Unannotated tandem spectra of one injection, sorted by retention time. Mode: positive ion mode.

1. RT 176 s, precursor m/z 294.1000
strong (>30%): 160.110 161.092
medium (5-30%): 132.112 133.120 247.165 248.152

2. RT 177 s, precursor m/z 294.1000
strong (>30%): 160.067 161.057
medium (5-30%): 132.093 133.073 247.176 248.123

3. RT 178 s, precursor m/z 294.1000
strong (>30%): 160.051 161.036
medium (5-30%): 132.073 133.055 247.159 248.108

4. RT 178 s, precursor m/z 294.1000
strong (>30%): 160.114 161.056
medium (5-30%): 132.096 133.108 247.116 248.152

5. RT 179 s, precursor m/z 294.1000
strong (>30%): 160.063 161.070
medium (5-30%): 132.100 133.102 247.192 248.144

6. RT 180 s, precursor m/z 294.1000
strong (>30%): 160.087 161.080
medium (5-30%): 132.100 133.094 247.129 248.155

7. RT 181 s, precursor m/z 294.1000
strong (>30%): 160.108 161.071
medium (5-30%): 132.094 133.081 247.155 248.108

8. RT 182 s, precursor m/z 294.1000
strong (>30%): 160.064 161.057
medium (5-30%): 132.099 133.132 247.176 248.145

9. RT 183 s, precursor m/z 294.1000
strong (>30%): 160.036 161.050
medium (5-30%): 132.082 133.068 247.115 248.137

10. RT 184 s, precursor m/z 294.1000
strong (>30%): 160.108 161.095
medium (5-30%): 132.117 133.098 247.198 248.174

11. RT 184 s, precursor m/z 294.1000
strong (>30%): 160.060 161.050
medium (5-30%): 132.076 133.068 247.154 248.119

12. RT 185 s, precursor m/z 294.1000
strong (>30%): 160.102 161.050
medium (5-30%): 132.079 133.090 247.148 248.145

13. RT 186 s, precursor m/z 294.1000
strong (>30%): 160.118 161.089
medium (5-30%): 132.122 133.104 247.133 248.185

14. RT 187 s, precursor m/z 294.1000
strong (>30%): 160.056 161.044
medium (5-30%): 132.052 133.099 248.104
weak (<5%): 247.094

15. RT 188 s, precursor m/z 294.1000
strong (>30%): 160.035 161.035
medium (5-30%): 132.083 133.087 247.111 248.140

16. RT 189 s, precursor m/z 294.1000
strong (>30%): 160.106 161.027
medium (5-30%): 132.098 133.094 247.136 248.103

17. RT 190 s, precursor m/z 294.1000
strong (>30%): 160.088 161.040
medium (5-30%): 132.074 133.089 247.112 248.146

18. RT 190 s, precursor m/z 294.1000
strong (>30%): 160.122 161.073
medium (5-30%): 132.100 133.113 247.185 248.137

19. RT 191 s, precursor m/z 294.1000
strong (>30%): 160.096 161.080
medium (5-30%): 132.105 133.083 247.183 248.185

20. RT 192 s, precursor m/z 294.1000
strong (>30%): 160.064 161.048
medium (5-30%): 132.050 133.077 247.120 248.142

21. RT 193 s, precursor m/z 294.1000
strong (>30%): 160.064 161.019
medium (5-30%): 132.050 133.165 247.115 248.101

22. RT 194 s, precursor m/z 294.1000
strong (>30%): 160.097 161.062
medium (5-30%): 132.104 133.104 247.159 248.120

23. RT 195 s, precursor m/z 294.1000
strong (>30%): 160.056 161.045
medium (5-30%): 132.078 133.078 247.122 248.116

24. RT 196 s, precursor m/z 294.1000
strong (>30%): 160.043 161.076
medium (5-30%): 132.113 133.118 247.125 248.097

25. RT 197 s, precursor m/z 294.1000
strong (>30%): 160.088 161.065
medium (5-30%): 132.085 133.098 247.128 248.164

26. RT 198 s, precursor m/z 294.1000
strong (>30%): 160.023 161.057
medium (5-30%): 132.092 133.070 247.146 248.088

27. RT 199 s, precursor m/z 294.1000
strong (>30%): 160.064 161.060
medium (5-30%): 132.083 133.091 247.109 248.117

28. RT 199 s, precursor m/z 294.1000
strong (>30%): 160.127 161.073
medium (5-30%): 132.127 133.106 247.191 248.157

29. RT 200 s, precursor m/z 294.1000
strong (>30%): 160.083 161.082
medium (5-30%): 132.081 133.119 247.134 248.172

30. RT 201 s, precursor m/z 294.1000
strong (>30%): 160.068 161.048
medium (5-30%): 132.095 133.083 247.101 248.151

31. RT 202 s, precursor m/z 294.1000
strong (>30%): 160.065 161.060
medium (5-30%): 132.085 133.086 247.104 248.127

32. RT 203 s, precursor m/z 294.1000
strong (>30%): 160.101 161.085
medium (5-30%): 132.113 133.126 247.179 248.165

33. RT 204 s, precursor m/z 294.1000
strong (>30%): 160.077 161.094
medium (5-30%): 132.117 133.123 247.139 248.129

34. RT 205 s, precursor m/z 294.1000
strong (>30%): 160.082 161.066
medium (5-30%): 132.092 133.066 247.157 248.146

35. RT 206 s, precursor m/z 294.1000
strong (>30%): 160.054 161.047
medium (5-30%): 132.065 133.103 247.136 248.127

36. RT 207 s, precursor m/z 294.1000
strong (>30%): 160.105 161.080
medium (5-30%): 132.114 133.130 247.183 248.166

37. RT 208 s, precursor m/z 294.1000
strong (>30%): 160.061 161.041
medium (5-30%): 132.076 133.087 247.134 248.119

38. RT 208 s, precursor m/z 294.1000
strong (>30%): 160.077 161.057
medium (5-30%): 132.094 133.075 247.146 248.140

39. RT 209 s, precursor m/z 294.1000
strong (>30%): 160.072 161.036
medium (5-30%): 132.061 133.060 247.143 248.124

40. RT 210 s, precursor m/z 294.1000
strong (>30%): 160.060 161.026
medium (5-30%): 132.077 133.080 247.139 248.150

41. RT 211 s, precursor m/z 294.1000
strong (>30%): 160.057 161.080
medium (5-30%): 132.084 133.089 247.097 248.127

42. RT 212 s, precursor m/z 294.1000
strong (>30%): 160.071 161.077
medium (5-30%): 132.119 133.115 247.161 248.133

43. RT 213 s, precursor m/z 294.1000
strong (>30%): 160.100 161.076
medium (5-30%): 132.094 133.089 247.150 248.137

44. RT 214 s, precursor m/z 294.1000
strong (>30%): 160.090 161.068
medium (5-30%): 132.072 133.087 247.147 248.126

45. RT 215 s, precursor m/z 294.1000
strong (>30%): 160.096 161.075
medium (5-30%): 132.100 133.125 247.164 248.169

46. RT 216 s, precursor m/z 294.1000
strong (>30%): 160.073 161.076
medium (5-30%): 132.107 133.121 247.166 248.137

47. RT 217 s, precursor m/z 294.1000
strong (>30%): 160.060 161.034
medium (5-30%): 132.068 133.060 247.119 248.134

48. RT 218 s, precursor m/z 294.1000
strong (>30%): 160.095 161.072
medium (5-30%): 132.098 133.092 247.151 248.128

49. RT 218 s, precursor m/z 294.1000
strong (>30%): 160.112 161.094
medium (5-30%): 132.109 247.143 248.188
weak (<5%): 133.109

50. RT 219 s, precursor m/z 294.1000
strong (>30%): 160.098 161.065
medium (5-30%): 132.108 133.105 247.158 248.141

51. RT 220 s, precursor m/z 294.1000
strong (>30%): 160.094 161.076
medium (5-30%): 132.121 133.119 247.143 248.178

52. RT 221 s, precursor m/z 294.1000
strong (>30%): 160.074 161.028
medium (5-30%): 132.073 133.059 247.135 248.111

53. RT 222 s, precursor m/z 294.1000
strong (>30%): 160.109 161.070
medium (5-30%): 132.116 133.103 247.174 248.140

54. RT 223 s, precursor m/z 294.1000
strong (>30%): 160.061 161.052
medium (5-30%): 132.099 133.076 247.118 248.121

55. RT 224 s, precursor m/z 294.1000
strong (>30%): 160.090 161.083
medium (5-30%): 132.105 133.110 247.159 248.151

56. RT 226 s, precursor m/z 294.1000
strong (>30%): 160.062 161.038
medium (5-30%): 132.086 133.068 247.099 248.112

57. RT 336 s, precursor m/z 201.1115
strong (>30%): 129.071 183.102
medium (5-30%): 111.088 147.082
weak (<5%): 101.130 153.065 155.105 169.071

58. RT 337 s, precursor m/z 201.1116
strong (>30%): 129.073 183.088
medium (5-30%): 111.093 147.091
weak (<5%): 101.116 155.119 165.146 169.183 173.141

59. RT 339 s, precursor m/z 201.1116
strong (>30%): 111.123 129.133 183.107
medium (5-30%): 147.086
weak (<5%): 155.121 165.113

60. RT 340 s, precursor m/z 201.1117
strong (>30%): 129.043 183.113
medium (5-30%): 111.056 147.037
weak (<5%): 101.085 153.062 155.036 165.143 169.017

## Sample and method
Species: Homo sapiens
Acquired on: LTQ Orbitrap Velos (Thermo Scientific)
Preparation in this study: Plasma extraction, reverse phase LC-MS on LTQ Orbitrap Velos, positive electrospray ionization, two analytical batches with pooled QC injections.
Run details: material: maternal plasma
Title: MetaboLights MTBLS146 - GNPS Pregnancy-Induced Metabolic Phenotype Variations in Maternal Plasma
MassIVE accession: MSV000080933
